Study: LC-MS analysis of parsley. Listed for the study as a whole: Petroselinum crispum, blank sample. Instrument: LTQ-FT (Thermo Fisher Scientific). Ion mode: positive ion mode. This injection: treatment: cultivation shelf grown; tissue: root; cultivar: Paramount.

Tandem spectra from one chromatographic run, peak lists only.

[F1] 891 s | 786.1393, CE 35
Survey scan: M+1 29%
768.9213 ... 100 / 768.1458 ... 89 / 687.6703 ... 80 / 543.5872 ... 52

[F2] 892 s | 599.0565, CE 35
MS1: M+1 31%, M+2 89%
583.1455 ... 3 / 564.8734 ... 3 / 535.1257 ... 4 / 438.0641 ... 3
436.1480 ... 4 / 409.1415 ... 100 / 408.1287 ... 62 / 407.2739 ... 31
406.2579 ... 5 / 391.1070 ... 15

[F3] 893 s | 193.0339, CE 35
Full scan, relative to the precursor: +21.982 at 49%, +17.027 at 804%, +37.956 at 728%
174.9260 ... 100 / 165.0137 ... 5 / 162.9657 ... 3 / 147.0737 ... 12
121.0075 ... 3

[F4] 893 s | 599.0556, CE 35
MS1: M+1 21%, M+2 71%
583.0484 ... 14 / 438.1872 ... 4 / 420.9778 ... 3 / 409.0910 ... 100
408.0815 ... 54 / 407.1201 ... 31 / 391.2532 ... 3 / 390.0464 ... 3
329.0919 ... 3

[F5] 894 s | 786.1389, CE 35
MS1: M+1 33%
768.2530 ... 70 / 688.3356 ... 22 / 610.7493 ... 58 / 592.4747 ... 60
548.0389 ... 100

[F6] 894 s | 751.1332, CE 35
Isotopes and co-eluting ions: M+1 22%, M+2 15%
733.4863 ... 7 / 652.7581 ... 11 / 589.2942 ... 30 / 559.2163 ... 77
558.5698 ... 31 / 543.4794 ... 8 / 507.6065 ... 10 / 397.1110 ... 100
288.9205 ... 21 / 276.9122 ... 16

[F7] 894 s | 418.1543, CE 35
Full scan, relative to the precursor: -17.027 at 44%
409.0357 ... 19 / 401.2938 ... 12 / 400.1171 ... 100 / 374.3061 ... 26
355.9411 ... 16 / 329.3136 ... 9 / 328.1183 ... 21 / 286.1959 ... 8
256.2202 ... 10 / 170.0963 ... 20

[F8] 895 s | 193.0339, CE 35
175.9874 ... 2 / 174.9031 ... 100 / 165.0241 ... 4 / 146.9891 ... 8
121.0376 ... 3

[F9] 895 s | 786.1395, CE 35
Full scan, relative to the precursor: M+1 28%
688.0562 ... 100

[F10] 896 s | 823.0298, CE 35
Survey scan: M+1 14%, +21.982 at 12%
690.2259 ... 44 / 631.1006 ... 10 / 481.0499 ... 100 / 480.0504 ... 56

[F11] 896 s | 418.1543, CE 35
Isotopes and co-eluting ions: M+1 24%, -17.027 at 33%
401.3044 ... 18 / 400.2272 ... 100 / 374.1812 ... 56 / 371.8748 ... 13
356.0636 ... 21 / 328.1189 ... 26 / 327.0289 ... 11 / 262.2141 ... 16
256.2009 ... 15 / 151.8855 ... 9

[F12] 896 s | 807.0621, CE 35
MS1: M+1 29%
788.5530 ... 23 / 674.3240 ... 46 / 644.2339 ... 49 / 615.0193 ... 100
523.1014 ... 30 / 503.4202 ... 26 / 464.3080 ... 35 / 379.1783 ... 53
302.0905 ... 15 / 270.2477 ... 23

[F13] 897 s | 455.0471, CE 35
437.0555 ... 100 / 419.1009 ... 10 / 393.1948 ... 7 / 351.1693 ... 3
349.0673 ... 14 / 321.0456 ... 3 / 319.0724 ... 3 / 306.9525 ... 3

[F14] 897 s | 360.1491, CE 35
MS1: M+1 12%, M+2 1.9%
343.8600 ... 34 / 342.9720 ... 100 / 342.1386 ... 19 / 325.8294 ... 61
324.9106 ... 70 / 324.3017 ... 9 / 307.8614 ... 5 / 290.0257 ... 8
289.2017 ... 16 / 162.9710 ... 6

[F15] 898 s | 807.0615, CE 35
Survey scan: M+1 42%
719.3530 ... 69 / 645.2394 ... 45 / 626.9507 ... 63 / 626.0707 ... 15
464.1483 ... 66 / 462.9161 ... 39 / 452.9653 ... 37 / 391.0939 ... 21
350.3593 ... 99 / 301.0955 ... 100

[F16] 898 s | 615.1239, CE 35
423.1937 ... 100 / 407.0112 ... 22 / 405.0977 ... 12 / 389.1186 ... 4

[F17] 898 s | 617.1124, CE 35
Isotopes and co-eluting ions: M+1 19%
599.0919 ... 28 / 455.2617 ... 15 / 425.2146 ... 100 / 424.0357 ... 72
423.0961 ... 47 / 409.1448 ... 42 / 408.1059 ... 45 / 407.1534 ... 18
391.1115 ... 7 / 379.1998 ... 6

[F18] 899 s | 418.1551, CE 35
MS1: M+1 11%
409.8577 ... 17 / 409.1804 ... 11 / 399.9016 ... 100 / 374.3487 ... 46
356.0882 ... 26 / 328.0479 ... 35 / 302.0829 ... 9 / 289.3429 ... 10
255.9814 ... 7 / 231.1862 ... 11

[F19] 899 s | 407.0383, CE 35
389.0563 ... 100 / 371.0764 ... 21 / 345.0771 ... 3 / 301.0505 ... 14
215.0400 ... 30

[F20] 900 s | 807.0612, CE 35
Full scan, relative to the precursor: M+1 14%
751.6959 ... 72 / 627.0874 ... 42 / 614.6218 ... 58 / 589.6495 ... 61
579.2422 ... 10 / 465.3833 ... 41 / 463.9315 ... 68 / 462.9410 ... 100
453.0211 ... 19 / 451.8870 ... 21

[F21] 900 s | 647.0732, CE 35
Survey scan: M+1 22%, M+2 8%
583.1124 ... 8 / 485.4411 ... 4 / 456.3104 ... 11 / 455.1437 ... 66
440.2114 ... 15 / 439.0623 ... 100 / 421.0278 ... 7 / 399.4725 ... 4
372.1161 ... 7 / 304.8036 ... 3

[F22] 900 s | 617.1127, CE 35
599.1987 ... 34 / 425.1770 ... 100 / 424.0681 ... 81 / 423.0950 ... 37
409.1671 ... 43 / 408.1873 ... 42 / 407.1254 ... 21 / 406.0450 ... 8
405.2857 ... 8 / 379.1847 ... 9

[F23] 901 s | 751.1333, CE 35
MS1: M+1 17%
679.9034 ... 4 / 589.2382 ... 6 / 559.5968 ... 3 / 558.9863 ... 100
439.1833 ... 2 / 408.9669 ... 11 / 397.0582 ... 62 / 378.8566 ... 4
307.0029 ... 5 / 277.0427 ... 13

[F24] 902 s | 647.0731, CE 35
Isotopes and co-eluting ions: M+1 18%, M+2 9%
544.6231 ... 4 / 485.1897 ... 5 / 465.0946 ... 5 / 456.3286 ... 11
455.0774 ... 50 / 440.0985 ... 17 / 439.0377 ... 100 / 438.4313 ... 5
432.2565 ... 3 / 421.0433 ... 15

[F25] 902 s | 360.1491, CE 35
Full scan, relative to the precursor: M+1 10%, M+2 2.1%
344.0004 ... 48 / 343.0386 ... 100 / 342.3651 ... 31 / 325.8909 ... 57
324.9910 ... 84 / 324.2871 ... 16 / 306.8999 ... 11 / 288.9314 ... 9
198.1308 ... 8 / 180.1066 ... 9

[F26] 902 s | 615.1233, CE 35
423.0737 ... 100 / 407.0453 ... 20 / 405.1068 ... 12

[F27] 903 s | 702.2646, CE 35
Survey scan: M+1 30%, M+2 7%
658.9540 ... 100 / 658.1495 ... 27 / 596.2264 ... 20 / 572.4286 ... 36
536.0882 ... 68 / 510.0812 ... 52 / 456.3269 ... 41 / 450.0405 ... 10
403.9281 ... 13 / 354.0157 ... 42

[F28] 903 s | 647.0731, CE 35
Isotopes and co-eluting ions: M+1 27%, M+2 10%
455.9669 ... 5 / 455.0963 ... 50 / 440.0917 ... 9 / 439.0977 ... 100
437.0880 ... 4 / 422.0516 ... 2 / 420.9955 ... 6

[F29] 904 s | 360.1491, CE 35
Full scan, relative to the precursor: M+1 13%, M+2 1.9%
343.9403 ... 62 / 342.9640 ... 100 / 342.2160 ... 27 / 326.0502 ... 60
325.1216 ... 60 / 324.3974 ... 27 / 307.7940 ... 9 / 306.7953 ... 13
290.2146 ... 8 / 276.9993 ... 8

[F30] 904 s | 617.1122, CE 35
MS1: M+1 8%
599.1329 ... 37 / 425.0541 ... 100 / 424.2292 ... 80 / 423.1882 ... 40
409.1322 ... 44 / 408.1539 ... 46 / 407.2087 ... 29 / 406.0836 ... 8
405.0949 ... 8 / 379.0243 ... 10
